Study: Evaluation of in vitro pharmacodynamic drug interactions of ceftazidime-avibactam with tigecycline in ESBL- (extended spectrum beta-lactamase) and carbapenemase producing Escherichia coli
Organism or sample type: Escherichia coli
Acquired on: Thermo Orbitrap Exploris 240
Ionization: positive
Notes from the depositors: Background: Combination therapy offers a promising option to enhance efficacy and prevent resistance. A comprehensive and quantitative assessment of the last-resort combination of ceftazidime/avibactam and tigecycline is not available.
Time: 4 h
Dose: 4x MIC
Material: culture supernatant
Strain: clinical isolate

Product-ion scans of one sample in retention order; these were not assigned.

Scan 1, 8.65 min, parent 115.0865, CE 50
|mz|Relative intensity|
|:-:|:-:|
|70.065|100|
|97.076|3|
|115.086|11|

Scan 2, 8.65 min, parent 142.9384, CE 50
|mz|Relative intensity|
|:-:|:-:|
|44.049|56|
|70.065|64|
|72.081|100|
|86.096|76|

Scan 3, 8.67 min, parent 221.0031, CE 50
|mz|Relative intensity|
|:-:|:-:|
|72.081|79|
|73.084|34|
|77.033|27|
|86.097|40|
|110.071|100|
|124.883|31|
|132.987|77|
|176.082|33|

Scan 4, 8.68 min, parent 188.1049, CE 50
|mz|Relative intensity|
|:-:|:-:|
|70.065|100|
|71.068|85|

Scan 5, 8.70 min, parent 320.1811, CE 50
|mz|Relative intensity|
|:-:|:-:|
|72.081|92|
|86.096|82|
|132.074|68|
|173.129|100|
|250.011|61|

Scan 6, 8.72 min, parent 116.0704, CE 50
|mz|Relative intensity|
|:-:|:-:|
|70.065|100|
|116.071|22|

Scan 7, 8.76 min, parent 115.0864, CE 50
|mz|Relative intensity|
|:-:|:-:|
|70.065|100|
|97.076|2|
|115.086|7|

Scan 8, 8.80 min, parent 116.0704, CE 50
|mz|Relative intensity|
|:-:|:-:|
|70.065|100|
|116.070|20|

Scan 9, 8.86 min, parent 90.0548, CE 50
|mz|Relative intensity|
|:-:|:-:|
|44.049|100|
|90.055|6|

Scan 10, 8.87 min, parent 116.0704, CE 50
|mz|Relative intensity|
|:-:|:-:|
|70.065|100|
|116.070|20|

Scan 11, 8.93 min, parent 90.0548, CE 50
|mz|Relative intensity|
|:-:|:-:|
|44.049|100|
|90.055|5|

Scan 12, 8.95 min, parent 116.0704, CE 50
|mz|Relative intensity|
|:-:|:-:|
|70.065|100|
|116.070|20|

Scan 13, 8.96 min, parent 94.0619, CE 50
|mz|Relative intensity|
|:-:|:-:|
|41.719|5|
|44.768|5|
|45.728|4|
|45.887|5|
|47.053|100|
|51.582|5|
|88.663|5|
|94.065|10|

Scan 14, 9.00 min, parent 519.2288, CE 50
|mz|Relative intensity|
|:-:|:-:|
|61.479|9|
|80.928|10|
|86.096|21|
|88.494|9|
|169.517|9|
|228.418|100|

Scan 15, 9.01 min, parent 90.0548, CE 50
|mz|Relative intensity|
|:-:|:-:|
|44.049|100|
|90.055|5|

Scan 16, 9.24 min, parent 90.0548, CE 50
|mz|Relative intensity|
|:-:|:-:|
|44.049|100|
|90.055|5|

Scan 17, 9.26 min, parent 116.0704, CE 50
|mz|Relative intensity|
|:-:|:-:|
|70.065|100|
|116.070|21|

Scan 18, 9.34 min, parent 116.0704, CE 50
|mz|Relative intensity|
|:-:|:-:|
|70.065|100|
|116.070|22|

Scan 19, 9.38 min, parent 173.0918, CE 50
|mz|Relative intensity|
|:-:|:-:|
|70.065|100|
|173.092|5|

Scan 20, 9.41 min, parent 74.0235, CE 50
|mz|Relative intensity|
|:-:|:-:|
|44.049|3|
|56.049|100|
|57.033|47|
|74.024|4|

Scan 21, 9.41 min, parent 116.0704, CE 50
|mz|Relative intensity|
|:-:|:-:|
|70.065|100|
|116.071|22|

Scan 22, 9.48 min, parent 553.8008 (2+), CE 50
|mz|Relative intensity|
|:-:|:-:|
|127.086|33|
|143.118|36|
|155.081|28|
|187.109|26|
|228.404|100|
|228.436|56|
|236.798|12|
|244.129|17|
|265.463|10|
|325.054|12|
|630.475|14|
|690.962|15|
|835.480|14|
|936.469|16|

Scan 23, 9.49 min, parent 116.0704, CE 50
|mz|Relative intensity|
|:-:|:-:|
|70.065|100|
|116.070|22|

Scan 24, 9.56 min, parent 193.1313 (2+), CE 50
|mz|Relative intensity|
|:-:|:-:|
|52.376|2|
|60.056|4|
|69.070|3|
|70.065|100|
|72.692|2|
|86.096|18|
|112.087|2|
|116.071|5|
|158.092|3|
|175.119|14|
|228.427|14|
|288.204|8|
|296.155|2|
|374.289|2|

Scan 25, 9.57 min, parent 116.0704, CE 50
|mz|Relative intensity|
|:-:|:-:|
|70.065|100|
|116.070|22|

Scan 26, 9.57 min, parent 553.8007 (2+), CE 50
|mz|Relative intensity|
|:-:|:-:|
|115.086|22|
|127.086|93|
|143.118|100|
|155.082|61|
|183.149|17|
|187.109|68|
|197.104|22|
|224.344|18|
|228.418|58|
|352.704|17|
|821.457|24|
|835.479|45|
|920.519|19|
|936.495|63|

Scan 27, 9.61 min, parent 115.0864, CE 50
|mz|Relative intensity|
|:-:|:-:|
|70.065|100|
|97.076|2|
|115.087|9|

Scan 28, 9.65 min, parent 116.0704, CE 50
|mz|Relative intensity|
|:-:|:-:|
|70.065|100|
|116.070|20|

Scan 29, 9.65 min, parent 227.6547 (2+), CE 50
|mz|Relative intensity|
|:-:|:-:|
|70.065|100|
|84.081|15|
|86.096|6|
|129.102|5|
|130.086|5|
|147.113|5|
|183.149|7|
|244.166|5|

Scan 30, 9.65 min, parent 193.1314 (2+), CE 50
|mz|Relative intensity|
|:-:|:-:|
|60.056|6|
|70.065|100|
|86.096|17|
|91.054|3|
|95.061|2|
|116.071|4|
|119.049|2|
|136.075|12|
|158.093|3|
|175.119|14|
|228.417|20|
|288.204|7|

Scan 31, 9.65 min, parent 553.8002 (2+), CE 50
|mz|Relative intensity|
|:-:|:-:|
|127.087|67|
|143.118|73|
|155.081|42|
|187.108|41|
|215.214|17|
|228.418|100|
|240.439|20|
|244.129|24|
|427.935|17|
|647.952|18|
|667.076|19|
|835.472|18|
|864.519|21|

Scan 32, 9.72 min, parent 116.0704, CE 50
|mz|Relative intensity|
|:-:|:-:|
|70.065|100|
|116.070|21|

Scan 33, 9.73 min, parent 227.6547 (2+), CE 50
|mz|Relative intensity|
|:-:|:-:|
|70.065|100|
|84.081|15|
|86.096|6|
|129.102|5|
|130.086|5|
|147.113|6|
|183.149|9|
|244.166|7|

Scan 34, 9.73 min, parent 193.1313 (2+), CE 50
|mz|Relative intensity|
|:-:|:-:|
|60.056|5|
|69.070|2|
|70.065|100|
|86.096|15|
|95.060|2|
|110.071|3|
|116.070|4|
|130.097|2|
|136.075|2|
|158.092|3|
|175.119|15|
|288.203|9|

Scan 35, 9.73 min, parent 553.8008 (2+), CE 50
|mz|Relative intensity|
|:-:|:-:|
|115.086|33|
|127.086|78|
|143.118|93|
|155.082|56|
|187.107|35|
|228.406|100|
|228.436|33|
|306.299|17|
|767.463|18|
|835.482|21|
|936.492|49|

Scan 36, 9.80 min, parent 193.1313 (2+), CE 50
|mz|Relative intensity|
|:-:|:-:|
|60.055|5|
|70.065|100|
|86.096|17|
|116.070|5|
|156.113|2|
|158.092|3|
|175.119|14|
|288.203|10|

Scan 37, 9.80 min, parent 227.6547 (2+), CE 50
|mz|Relative intensity|
|:-:|:-:|
|70.065|100|
|71.068|2|
|72.081|2|
|84.044|4|
|84.081|18|
|86.096|7|
|110.071|3|
|116.071|5|
|129.102|5|
|130.086|5|
|147.113|6|
|183.149|8|
|211.144|3|
|244.165|5|

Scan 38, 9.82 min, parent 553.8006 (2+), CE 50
|mz|Relative intensity|
|:-:|:-:|
|127.086|47|
|143.118|53|
|155.081|28|
|167.918|11|
|183.149|15|
|187.108|29|
|228.423|100|
|244.131|12|
|280.151|10|
|403.223|11|
|562.968|11|
|835.479|19|
|936.487|31|
|1064.439|12|

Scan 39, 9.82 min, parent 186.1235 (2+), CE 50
|mz|Relative intensity|
|:-:|:-:|
|53.470|3|
|60.056|3|
|70.065|100|
|72.081|20|
|81.509|3|
|84.080|4|
|115.087|2|
|116.071|4|
|140.143|5|
|148.190|3|
|158.093|5|
|175.119|16|
|228.424|12|
|274.188|12|

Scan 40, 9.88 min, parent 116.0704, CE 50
|mz|Relative intensity|
|:-:|:-:|
|70.065|100|
|116.070|22|

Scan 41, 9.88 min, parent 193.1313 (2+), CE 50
|mz|Relative intensity|
|:-:|:-:|
|60.056|6|
|69.070|2|
|70.065|100|
|71.068|2|
|86.096|17|
|116.070|4|
|156.113|2|
|158.092|3|
|175.119|14|
|288.203|10|

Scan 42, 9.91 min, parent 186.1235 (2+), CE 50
|mz|Relative intensity|
|:-:|:-:|
|60.055|5|
|70.065|100|
|72.081|20|
|116.070|5|
|158.093|3|
|175.119|13|
|228.402|4|
|228.434|3|
|274.188|10|

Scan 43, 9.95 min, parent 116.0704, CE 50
|mz|Relative intensity|
|:-:|:-:|
|70.065|100|
|116.070|20|

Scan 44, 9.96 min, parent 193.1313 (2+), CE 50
|mz|Relative intensity|
|:-:|:-:|
|60.056|7|
|70.065|100|
|86.096|14|
|108.772|3|
|149.943|3|
|175.119|11|
|228.417|50|
|288.203|6|
|297.609|3|

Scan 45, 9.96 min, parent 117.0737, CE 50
|mz|Relative intensity|
|:-:|:-:|
|70.065|31|
|71.068|100|
|72.081|3|
|117.074|21|

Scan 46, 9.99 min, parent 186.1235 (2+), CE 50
|mz|Relative intensity|
|:-:|:-:|
|55.054|2|
|60.056|5|
|70.065|100|
|71.069|3|
|72.081|17|
|116.071|5|
|140.143|2|
|158.092|4|
|175.119|13|
|228.427|6|
|274.188|9|

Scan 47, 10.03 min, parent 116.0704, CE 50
|mz|Relative intensity|
|:-:|:-:|
|70.065|100|
|116.070|21|

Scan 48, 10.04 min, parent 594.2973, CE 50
|mz|Relative intensity|
|:-:|:-:|
|70.065|94|
|75.088|40|
|90.901|35|
|163.979|36|
|171.076|58|
|173.129|100|

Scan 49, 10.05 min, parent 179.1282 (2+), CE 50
|mz|Relative intensity|
|:-:|:-:|
|70.065|100|
|70.218|5|
|84.081|29|
|86.096|26|
|94.295|5|
|110.071|7|
|125.076|5|
|129.102|8|
|130.086|16|
|147.113|13|
|228.394|11|
|228.424|80|
|242.014|5|
|318.355|5|

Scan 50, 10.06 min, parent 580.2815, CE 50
|mz|Relative intensity|
|:-:|:-:|
|70.065|46|
|72.081|100|
|115.127|34|
|159.113|81|
|382.167|48|
|397.141|42|

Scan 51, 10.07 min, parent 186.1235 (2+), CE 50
|mz|Relative intensity|
|:-:|:-:|
|54.857|8|
|56.221|9|
|59.253|10|
|70.065|100|
|72.081|30|
|84.081|14|
|85.801|8|
|95.310|8|
|140.143|19|
|149.334|8|
|175.121|9|
|228.399|48|
|228.431|69|
|331.905|10|

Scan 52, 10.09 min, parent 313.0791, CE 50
|mz|Relative intensity|
|:-:|:-:|
|70.065|64|
|84.081|35|
|130.066|36|
|313.081|100|

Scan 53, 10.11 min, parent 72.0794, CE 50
|mz|Relative intensity|
|:-:|:-:|
|55.054|100|
|57.057|15|
|72.081|92|

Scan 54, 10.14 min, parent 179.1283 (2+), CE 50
|mz|Relative intensity|
|:-:|:-:|
|69.070|3|
|70.065|100|
|84.081|27|
|86.096|18|
|129.102|7|
|130.086|15|
|147.113|15|
|228.425|10|

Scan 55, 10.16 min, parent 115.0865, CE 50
|mz|Relative intensity|
|:-:|:-:|
|70.065|100|
|115.086|7|

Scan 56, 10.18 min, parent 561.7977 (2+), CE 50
|mz|Relative intensity|
|:-:|:-:|
|127.087|43|
|143.118|60|
|155.082|38|
|171.074|27|
|187.108|40|
|228.406|100|
|228.453|36|
|244.130|29|
|258.066|22|
|312.318|21|
|657.221|22|
|851.474|26|
|944.279|21|
|952.484|49|

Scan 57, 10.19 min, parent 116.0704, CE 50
|mz|Relative intensity|
|:-:|:-:|
|70.065|100|
|116.071|23|

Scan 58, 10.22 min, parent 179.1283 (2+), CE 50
|mz|Relative intensity|
|:-:|:-:|
|70.065|100|
|84.081|29|
|86.096|26|
|126.731|3|
|129.103|7|
|130.086|16|
|147.113|12|
|161.731|3|
|174.433|2|
|228.402|6|
|228.430|6|
|250.919|3|

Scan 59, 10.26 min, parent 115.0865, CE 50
|mz|Relative intensity|
|:-:|:-:|
|70.065|100|
|97.076|3|
|115.086|9|

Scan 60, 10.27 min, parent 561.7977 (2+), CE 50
|mz|Relative intensity|
|:-:|:-:|
|127.086|8|
|143.118|21|
|164.667|6|
|187.108|15|
|228.417|100|
|296.963|8|
|449.630|7|
|851.482|12|
|924.172|7|

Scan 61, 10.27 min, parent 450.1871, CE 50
|mz|Relative intensity|
|:-:|:-:|
|56.569|6|
|78.244|6|
|82.065|19|
|84.081|32|
|109.647|6|
|164.645|6|
|228.394|12|
|228.424|100|
|237.824|7|

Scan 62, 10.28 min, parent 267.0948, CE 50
|mz|Relative intensity|
|:-:|:-:|
|110.071|37|
|138.052|29|
|152.032|37|
|170.042|100|
|267.093|55|

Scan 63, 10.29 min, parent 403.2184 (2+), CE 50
|mz|Relative intensity|
|:-:|:-:|
|110.096|41|
|129.103|26|
|155.117|100|
|207.114|20|
|215.757|14|
|225.124|41|
|228.401|80|
|228.433|88|
|242.152|23|
|260.161|20|
|311.479|12|
|342.070|14|
|376.858|12|
|380.868|14|

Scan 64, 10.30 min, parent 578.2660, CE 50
|mz|Relative intensity|
|:-:|:-:|
|70.065|100|
|139.969|13|
|149.068|12|
|245.113|24|

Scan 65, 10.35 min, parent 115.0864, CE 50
|mz|Relative intensity|
|:-:|:-:|
|70.065|100|
|115.086|8|

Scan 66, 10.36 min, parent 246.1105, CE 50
|mz|Relative intensity|
|:-:|:-:|
|70.065|100|
|71.068|58|

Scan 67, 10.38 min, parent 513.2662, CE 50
|mz|Relative intensity|
|:-:|:-:|
|70.065|100|
|84.081|28|
|127.086|38|
|196.187|28|

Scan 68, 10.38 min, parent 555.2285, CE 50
|mz|Relative intensity|
|:-:|:-:|
|70.065|92|
|80.814|22|
|88.259|22|
|228.426|100|
|248.319|23|
|399.962|25|

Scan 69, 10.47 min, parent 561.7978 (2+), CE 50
|mz|Relative intensity|
|:-:|:-:|
|127.086|14|
|129.102|13|
|143.118|37|
|155.082|12|
|228.409|100|
|228.440|14|
|822.696|11|
|851.466|14|
|952.482|23|
|1118.984|11|

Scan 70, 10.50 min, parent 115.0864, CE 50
|mz|Relative intensity|
|:-:|:-:|
|70.065|100|
|97.076|2|
|115.087|7|

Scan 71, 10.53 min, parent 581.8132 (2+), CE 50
|mz|Relative intensity|
|:-:|:-:|
|127.087|39|
|140.623|26|
|143.081|77|
|143.118|31|
|171.076|68|
|183.149|70|
|228.407|72|
|228.433|45|
|264.406|25|
|284.637|25|
|442.238|27|
|507.176|24|
|612.311|100|
|725.380|29|

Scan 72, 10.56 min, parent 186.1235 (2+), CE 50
|mz|Relative intensity|
|:-:|:-:|
|55.054|3|
|60.056|7|
|70.065|100|
|71.068|3|
|72.081|19|
|116.071|5|
|140.143|2|
|142.097|2|
|158.093|3|
|175.119|14|
|228.417|21|
|274.189|10|

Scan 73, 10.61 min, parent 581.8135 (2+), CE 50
|mz|Relative intensity|
|:-:|:-:|
|127.087|20|
|143.082|32|
|155.082|16|
|171.077|37|
|183.149|31|
|228.403|100|
|228.436|65|
|612.308|61|
|725.398|18|

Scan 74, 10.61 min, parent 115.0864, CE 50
|mz|Relative intensity|
|:-:|:-:|
|70.065|100|
|97.076|3|
|115.086|10|

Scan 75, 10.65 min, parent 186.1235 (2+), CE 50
|mz|Relative intensity|
|:-:|:-:|
|60.055|5|
|70.065|100|
|71.068|2|
|72.081|19|
|116.071|5|
|142.097|3|
|158.092|4|
|175.119|12|
|274.187|9|

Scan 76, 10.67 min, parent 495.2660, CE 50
|mz|Relative intensity|
|:-:|:-:|
|70.065|100|
|85.057|31|
|109.076|40|
|119.061|59|
|134.071|60|
|136.087|79|
|147.056|69|
|164.082|100|
|175.119|41|
|414.172|38|
|434.253|30|
|451.277|57|
|486.708|36|
|495.270|52|

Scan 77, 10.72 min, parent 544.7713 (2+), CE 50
|mz|Relative intensity|
|:-:|:-:|
|120.081|11|
|148.314|6|
|228.417|100|

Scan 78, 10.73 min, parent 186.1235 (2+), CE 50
|mz|Relative intensity|
|:-:|:-:|
|55.054|2|
|60.056|6|
|70.065|100|
|72.081|19|
|116.070|5|
|142.097|2|
|158.093|3|
|175.119|12|
|228.404|2|
|274.187|11|

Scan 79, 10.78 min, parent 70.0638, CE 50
|mz|Relative intensity|
|:-:|:-:|
|43.054|1|
|68.049|1|
|70.065|100|

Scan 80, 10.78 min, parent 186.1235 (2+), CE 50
|mz|Relative intensity|
|:-:|:-:|
|55.054|2|
|60.055|5|
|70.065|100|
|71.068|8|
|72.081|19|
|115.086|2|
|116.070|5|
|142.097|3|
|158.092|3|
|175.119|11|
|228.417|4|
|274.187|8|
|275.191|3|

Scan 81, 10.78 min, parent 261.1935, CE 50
|mz|Relative intensity|
|:-:|:-:|
|56.049|4|
|84.081|100|
|85.084|63|
|86.096|3|
|129.102|4|
|130.087|2|
|130.106|4|
|147.113|3|
|148.116|3|
|244.173|5|

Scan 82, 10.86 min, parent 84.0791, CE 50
|mz|Relative intensity|
|:-:|:-:|
|41.038|26|
|56.049|100|
|84.081|24|

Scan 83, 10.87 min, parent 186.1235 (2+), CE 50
|mz|Relative intensity|
|:-:|:-:|
|60.056|5|
|70.065|100|
|72.081|18|
|116.070|4|
|142.097|3|
|158.092|4|
|175.119|14|
|228.407|3|
|274.187|11|

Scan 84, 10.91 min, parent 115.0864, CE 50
|mz|Relative intensity|
|:-:|:-:|
|70.065|100|
|97.076|3|
|115.087|9|

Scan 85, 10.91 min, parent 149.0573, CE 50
|mz|Relative intensity|
|:-:|:-:|
|42.042|2|
|56.049|5|
|57.053|6|
|84.044|29|
|85.048|100|
|86.032|2|
|102.055|4|
|103.058|17|
|131.053|14|

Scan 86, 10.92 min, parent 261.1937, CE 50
|mz|Relative intensity|
|:-:|:-:|
|56.049|4|
|84.081|100|
|85.084|63|
|86.096|2|
|129.102|4|
|130.106|4|
|147.113|4|
|148.117|3|
|244.173|5|

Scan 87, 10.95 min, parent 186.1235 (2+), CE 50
|mz|Relative intensity|
|:-:|:-:|
|50.847|4|
|61.268|5|
|70.065|100|
|71.062|4|
|72.081|26|
|116.070|6|
|140.144|6|
|158.093|6|
|175.119|14|
|177.523|4|
|178.014|5|
|228.417|24|
|235.628|5|
|274.187|7|

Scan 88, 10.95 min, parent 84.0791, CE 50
|mz|Relative intensity|
|:-:|:-:|
|41.038|27|
|56.049|100|
|84.081|9|

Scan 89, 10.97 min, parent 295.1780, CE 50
|mz|Relative intensity|
|:-:|:-:|
|56.049|3|
|84.081|100|
|85.084|44|
|120.080|3|
|121.084|3|
|129.102|5|
|130.106|2|
|147.113|2|
|278.158|2|

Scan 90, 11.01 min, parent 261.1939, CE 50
|mz|Relative intensity|
|:-:|:-:|
|56.050|3|
|84.081|100|
|85.084|61|
|86.096|3|
|129.102|4|
|130.087|2|
|130.105|4|
|147.113|3|
|148.117|3|
|244.173|5|

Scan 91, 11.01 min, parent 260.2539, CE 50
|mz|Relative intensity|
|:-:|:-:|
|56.049|3|
|84.081|100|
|86.096|3|
|101.107|2|
|129.102|4|
|130.086|3|
|147.113|4|
|243.170|3|
